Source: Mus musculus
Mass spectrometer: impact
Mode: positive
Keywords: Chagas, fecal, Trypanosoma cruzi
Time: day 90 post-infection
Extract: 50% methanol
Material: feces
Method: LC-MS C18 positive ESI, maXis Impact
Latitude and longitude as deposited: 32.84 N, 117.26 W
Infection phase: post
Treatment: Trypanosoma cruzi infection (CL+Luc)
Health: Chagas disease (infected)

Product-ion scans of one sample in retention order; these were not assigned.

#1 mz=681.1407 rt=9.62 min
Masse 117.0949, Int. 69; Masse 389.2537, Int. 48; Masse 393.2095, Int. 71; Masse 447.2927, Int. 56; Masse 469.2902, Int. 57; Masse 505.3345, Int. 47; Masse 563.3741, Int. 42; Masse 658.7731, Int. 100; Masse 659.1089, Int. 99; Masse 659.4440, Int. 49; Masse 678.1017, Int. 52; Masse 678.4470, Int. 54; Masse 678.7805, Int. 44; Masse 679.4545, Int. 67

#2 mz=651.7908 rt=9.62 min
Masse 87.0488, Int. 38; Masse 99.0851, Int. 40; Masse 115.0790, Int. 36; Masse 117.0955, Int. 91; Masse 133.0902, Int. 56; Masse 175.1360, Int. 64; Masse 389.2515, Int. 42; Masse 432.2726, Int. 34; Masse 447.2926, Int. 49; Masse 648.7572, Int. 94; Masse 649.0917, Int. 93; Masse 649.4266, Int. 80; Masse 649.9231, Int. 67; Masse 650.1733, Int. 100

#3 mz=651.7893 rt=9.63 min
Masse 87.0490, Int. 51; Masse 117.0952, Int. 100; Masse 133.0898, Int. 44; Masse 175.1362, Int. 56; Masse 363.1989, Int. 48; Masse 389.2520, Int. 66; Masse 447.2938, Int. 60; Masse 505.3337, Int. 43; Masse 512.3266, Int. 42; Masse 648.7567, Int. 80; Masse 649.0916, Int. 74; Masse 649.4254, Int. 67; Masse 649.9218, Int. 70; Masse 650.1723, Int. 96

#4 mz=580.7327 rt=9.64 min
Masse 87.0474, Int. 50; Masse 99.0846, Int. 50; Masse 108.0894, Int. 65; Masse 117.0956, Int. 100; Masse 137.1131, Int. 34; Masse 157.1271, Int. 52; Masse 175.1374, Int. 50; Masse 331.2108, Int. 39; Masse 347.2036, Int. 42; Masse 389.2504, Int. 68; Masse 405.2467, Int. 44; Masse 424.2725, Int. 37; Masse 447.2962, Int. 92; Masse 505.3360, Int. 67

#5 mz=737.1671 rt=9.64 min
Masse 89.0639, Int. 37; Masse 99.0849, Int. 59; Masse 115.0787, Int. 47; Masse 117.0956, Int. 100; Masse 133.0893, Int. 63; Masse 157.1268, Int. 52; Masse 175.1357, Int. 63; Masse 505.3276, Int. 38; Masse 682.7833, Int. 59; Masse 683.4410, Int. 43; Masse 695.4537, Int. 32; Masse 722.4801, Int. 41; Masse 734.1396, Int. 33; Masse 735.4860, Int. 39

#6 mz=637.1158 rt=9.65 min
Masse 99.0846, Int. 33; Masse 115.0793, Int. 45; Masse 117.0954, Int. 92; Masse 133.0900, Int. 47; Masse 175.1356, Int. 69; Masse 233.1775, Int. 36; Masse 389.2511, Int. 40; Masse 447.2918, Int. 44; Masse 461.2896, Int. 38; Masse 490.3145, Int. 33; Masse 634.0827, Int. 100; Masse 634.4160, Int. 96; Masse 634.7496, Int. 93; Masse 635.0817, Int. 37

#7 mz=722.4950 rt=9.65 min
Masse 87.0488, Int. 63; Masse 89.0645, Int. 44; Masse 99.0851, Int. 47; Masse 115.0784, Int. 53; Masse 117.0953, Int. 68; Masse 133.0897, Int. 70; Masse 157.1260, Int. 70; Masse 175.1357, Int. 100; Masse 363.2005, Int. 48; Masse 668.1051, Int. 55; Masse 668.4396, Int. 52; Masse 673.4493, Int. 49; Masse 673.7866, Int. 43; Masse 719.4579, Int. 61

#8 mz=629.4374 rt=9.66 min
Masse 87.0485, Int. 48; Masse 108.0895, Int. 44; Masse 115.0793, Int. 41; Masse 117.0950, Int. 75; Masse 157.1262, Int. 39; Masse 175.1366, Int. 64; Masse 377.2171, Int. 26; Masse 389.2534, Int. 36; Masse 405.2449, Int. 24; Masse 435.2563, Int. 26; Masse 447.2920, Int. 36; Masse 493.2987, Int. 23; Masse 505.3326, Int. 24; Masse 627.9070, Int. 100

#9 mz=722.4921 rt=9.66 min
Masse 89.0635, Int. 43; Masse 99.0849, Int. 61; Masse 115.0788, Int. 77; Masse 117.0940, Int. 100; Masse 133.0895, Int. 88; Masse 157.1257, Int. 58; Masse 175.1357, Int. 100; Masse 177.1150, Int. 47; Masse 505.3264, Int. 46; Masse 593.3823, Int. 44; Masse 667.4503, Int. 51; Masse 668.1042, Int. 59; Masse 668.4412, Int. 56; Masse 719.4696, Int. 49

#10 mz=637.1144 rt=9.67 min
Masse 117.0948, Int. 100; Masse 133.0892, Int. 57; Masse 157.1257, Int. 47; Masse 175.1358, Int. 74; Masse 377.2174, Int. 46; Masse 389.2527, Int. 70; Masse 432.2699, Int. 61; Masse 447.2921, Int. 81; Masse 461.2928, Int. 62; Masse 490.3130, Int. 44; Masse 505.3389, Int. 47; Masse 634.0806, Int. 85; Masse 634.4122, Int. 61; Masse 634.7485, Int. 58

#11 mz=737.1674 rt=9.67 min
Masse 89.0643, Int. 33; Masse 99.0842, Int. 51; Masse 115.0791, Int. 46; Masse 117.0951, Int. 100; Masse 133.0903, Int. 61; Masse 144.0819, Int. 36; Masse 157.1266, Int. 42; Masse 175.1348, Int. 82; Masse 177.1150, Int. 41; Masse 682.7836, Int. 42; Masse 683.1176, Int. 47; Masse 722.4808, Int. 44; Masse 722.8091, Int. 33; Masse 735.4943, Int. 47

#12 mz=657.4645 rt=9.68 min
Masse 115.0793, Int. 15; Masse 117.0946, Int. 18; Masse 175.1369, Int. 14; Masse 389.2525, Int. 22; Masse 447.2936, Int. 25; Masse 483.3082, Int. 12; Masse 505.3359, Int. 26; Masse 563.3776, Int. 15; Masse 621.4139, Int. 13; Masse 653.4176, Int. 13; Masse 653.7635, Int. 46; Masse 654.0966, Int. 100; Masse 654.4306, Int. 81; Masse 654.7650, Int. 30

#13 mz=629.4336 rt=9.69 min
Masse 87.0485, Int. 61; Masse 99.0849, Int. 50; Masse 108.0905, Int. 69; Masse 115.0793, Int. 58; Masse 117.0949, Int. 89; Masse 157.1262, Int. 65; Masse 175.1364, Int. 80; Masse 377.2164, Int. 56; Masse 389.2522, Int. 78; Masse 435.2562, Int. 49; Masse 447.2935, Int. 71; Masse 505.3370, Int. 63; Masse 609.3810, Int. 50; Masse 627.9075, Int. 100

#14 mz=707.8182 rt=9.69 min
Masse 87.0484, Int. 61; Masse 89.0647, Int. 67; Masse 99.0841, Int. 56; Masse 115.0805, Int. 82; Masse 117.0949, Int. 100; Masse 133.0900, Int. 74; Masse 157.1268, Int. 61; Masse 175.1367, Int. 89; Masse 177.1150, Int. 60; Masse 233.1780, Int. 44; Masse 391.2339, Int. 54; Masse 653.4181, Int. 79; Masse 658.7761, Int. 47; Masse 705.1196, Int. 45

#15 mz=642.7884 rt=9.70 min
Masse 99.0837, Int. 18; Masse 115.0793, Int. 18; Masse 117.0949, Int. 35; Masse 133.0893, Int. 25; Masse 175.1368, Int. 24; Masse 389.2531, Int. 35; Masse 447.2942, Int. 44; Masse 505.3354, Int. 28; Masse 563.3731, Int. 23; Masse 621.4227, Int. 26; Masse 639.0870, Int. 28; Masse 639.4203, Int. 100; Masse 639.7561, Int. 70; Masse 640.0945, Int. 28

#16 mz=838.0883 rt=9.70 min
Masse 117.0953, Int. 1; Masse 175.1371, Int. 1; Masse 233.1781, Int. 1; Masse 447.2919, Int. 1; Masse 505.3351, Int. 1; Masse 549.3624, Int. 1; Masse 563.3760, Int. 1; Masse 621.4150, Int. 1; Masse 665.4429, Int. 1; Masse 785.5204, Int. 1; Masse 785.8566, Int. 1; Masse 786.1863, Int. 1; Masse 836.5674, Int. 3; Masse 838.0760, Int. 100

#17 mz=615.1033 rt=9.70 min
Masse 87.0491, Int. 42; Masse 108.0901, Int. 76; Masse 115.0786, Int. 52; Masse 117.0946, Int. 100; Masse 157.1260, Int. 55; Masse 175.1358, Int. 77; Masse 233.1777, Int. 65; Masse 333.1891, Int. 42; Masse 389.2524, Int. 48; Masse 391.2336, Int. 59; Masse 447.2930, Int. 70; Masse 449.2701, Int. 47; Masse 505.3317, Int. 41; Masse 563.3785, Int. 46

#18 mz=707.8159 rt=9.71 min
Masse 87.0491, Int. 48; Masse 89.0643, Int. 46; Masse 99.0848, Int. 55; Masse 115.0796, Int. 41; Masse 117.0952, Int. 100; Masse 133.0899, Int. 78; Masse 157.1259, Int. 56; Masse 175.1371, Int. 79; Masse 177.1158, Int. 48; Masse 233.1783, Int. 33; Masse 505.3308, Int. 37; Masse 653.4263, Int. 32; Masse 653.7612, Int. 34; Masse 692.7992, Int. 33

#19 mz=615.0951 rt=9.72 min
Masse 87.0483, Int. 51; Masse 99.0844, Int. 47; Masse 108.0898, Int. 75; Masse 115.0791, Int. 46; Masse 117.0951, Int. 100; Masse 157.1260, Int. 64; Masse 175.1369, Int. 81; Masse 233.1759, Int. 45; Masse 333.1896, Int. 51; Masse 389.2509, Int. 72; Masse 391.2322, Int. 63; Masse 447.2938, Int. 81; Masse 449.2736, Int. 57; Masse 505.3345, Int. 52

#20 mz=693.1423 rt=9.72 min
Masse 87.0482, Int. 43; Masse 99.0852, Int. 40; Masse 115.0791, Int. 77; Masse 117.0952, Int. 100; Masse 133.0897, Int. 63; Masse 157.1260, Int. 48; Masse 175.1353, Int. 72; Masse 177.1143, Int. 48; Masse 233.1765, Int. 52; Masse 405.2444, Int. 44; Masse 419.2608, Int. 47; Masse 690.4668, Int. 79; Masse 690.9725, Int. 63; Masse 691.4719, Int. 73

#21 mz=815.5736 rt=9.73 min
Masse 99.0842, Int. 51; Masse 115.0781, Int. 38; Masse 117.0947, Int. 100; Masse 157.1263, Int. 49; Masse 175.1367, Int. 79; Masse 233.1770, Int. 59; Masse 389.2520, Int. 56; Masse 447.2925, Int. 79; Masse 505.3372, Int. 81; Masse 563.3759, Int. 88; Masse 621.4195, Int. 67; Masse 679.4612, Int. 64; Masse 737.4998, Int. 61; Masse 795.5447, Int. 50

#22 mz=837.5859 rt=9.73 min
Masse 117.0936, Int. 1; Masse 175.1368, Int. 2; Masse 389.2514, Int. 1; Masse 447.2942, Int. 1; Masse 505.3347, Int. 2; Masse 607.4084, Int. 1; Masse 621.4229, Int. 1; Masse 679.4571, Int. 1; Masse 737.4985, Int. 1; Masse 785.5178, Int. 4; Masse 785.8529, Int. 3; Masse 786.1906, Int. 3; Masse 786.5248, Int. 1; Masse 837.5745, Int. 100

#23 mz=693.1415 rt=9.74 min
Masse 87.0486, Int. 46; Masse 99.0847, Int. 62; Masse 115.0794, Int. 54; Masse 117.0949, Int. 100; Masse 133.0904, Int. 56; Masse 157.1260, Int. 54; Masse 175.1367, Int. 64; Masse 389.2512, Int. 41; Masse 391.2309, Int. 33; Masse 393.2137, Int. 33; Masse 405.2510, Int. 33; Masse 477.3013, Int. 34; Masse 690.4742, Int. 60; Masse 690.9721, Int. 41

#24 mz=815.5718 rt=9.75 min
Masse 117.0956, Int. 1; Masse 157.1261, Int. 1; Masse 175.1368, Int. 1; Masse 186.1282, Int. 1; Masse 233.1787, Int. 1; Masse 389.2537, Int. 1; Masse 447.2943, Int. 2; Masse 505.3347, Int. 1; Masse 563.3781, Int. 1; Masse 621.4201, Int. 1; Masse 679.4601, Int. 1; Masse 737.5037, Int. 1; Masse 795.5460, Int. 1; Masse 815.5621, Int. 100

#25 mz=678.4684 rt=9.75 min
Masse 87.0493, Int. 56; Masse 99.0853, Int. 39; Masse 115.0800, Int. 53; Masse 117.0948, Int. 86; Masse 133.0909, Int. 48; Masse 157.1260, Int. 49; Masse 175.1365, Int. 72; Masse 233.1785, Int. 38; Masse 463.2881, Int. 36; Masse 675.4398, Int. 93; Masse 675.6908, Int. 100; Masse 675.9388, Int. 83; Masse 676.1922, Int. 69; Masse 676.4409, Int. 39

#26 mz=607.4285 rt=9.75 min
Masse 117.0950, Int. 100; Masse 175.1367, Int. 51; Masse 233.1783, Int. 44; Masse 388.2451, Int. 55; Masse 389.2520, Int. 75; Masse 405.2478, Int. 52; Masse 409.2685, Int. 45; Masse 417.2675, Int. 60; Masse 438.2913, Int. 42; Masse 446.2861, Int. 52; Masse 447.2934, Int. 97; Masse 475.3071, Int. 42; Masse 504.3305, Int. 43; Masse 505.3363, Int. 64

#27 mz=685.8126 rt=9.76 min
Masse 89.0648, Int. 43; Masse 117.0956, Int. 92; Masse 133.0907, Int. 58; Masse 175.1369, Int. 81; Masse 177.1159, Int. 41; Masse 447.2867, Int. 50; Masse 505.3292, Int. 49; Masse 629.4221, Int. 89; Masse 629.7596, Int. 84; Masse 630.0951, Int. 46; Masse 682.7761, Int. 98; Masse 683.1160, Int. 100; Masse 683.4485, Int. 92; Masse 683.7880, Int. 62

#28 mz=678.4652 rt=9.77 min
Masse 87.0488, Int. 1; Masse 108.0906, Int. 1; Masse 115.0797, Int. 1; Masse 117.0958, Int. 3; Masse 133.0902, Int. 1; Masse 157.1268, Int. 1; Masse 175.1372, Int. 2; Masse 177.1169, Int. 1; Masse 447.2956, Int. 1; Masse 675.4399, Int. 2; Masse 675.6906, Int. 2; Masse 675.9421, Int. 2; Masse 676.1872, Int. 1; Masse 678.4562, Int. 100

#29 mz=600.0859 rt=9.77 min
Masse 87.0486, Int. 42; Masse 99.0845, Int. 32; Masse 108.0898, Int. 54; Masse 117.0957, Int. 100; Masse 137.1106, Int. 40; Masse 157.1272, Int. 48; Masse 175.1360, Int. 61; Masse 347.2054, Int. 53; Masse 389.2547, Int. 58; Masse 405.2475, Int. 52; Masse 447.2955, Int. 65; Masse 505.3391, Int. 59; Masse 521.3298, Int. 36; Masse 563.3777, Int. 44

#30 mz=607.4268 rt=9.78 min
Masse 117.0957, Int. 70; Masse 175.1369, Int. 55; Masse 380.2499, Int. 42; Masse 388.2466, Int. 44; Masse 389.2531, Int. 88; Masse 405.2476, Int. 62; Masse 409.2705, Int. 46; Masse 417.2673, Int. 48; Masse 438.2902, Int. 42; Masse 446.2878, Int. 65; Masse 447.2959, Int. 100; Masse 475.3083, Int. 46; Masse 505.3388, Int. 51; Masse 605.8984, Int. 57
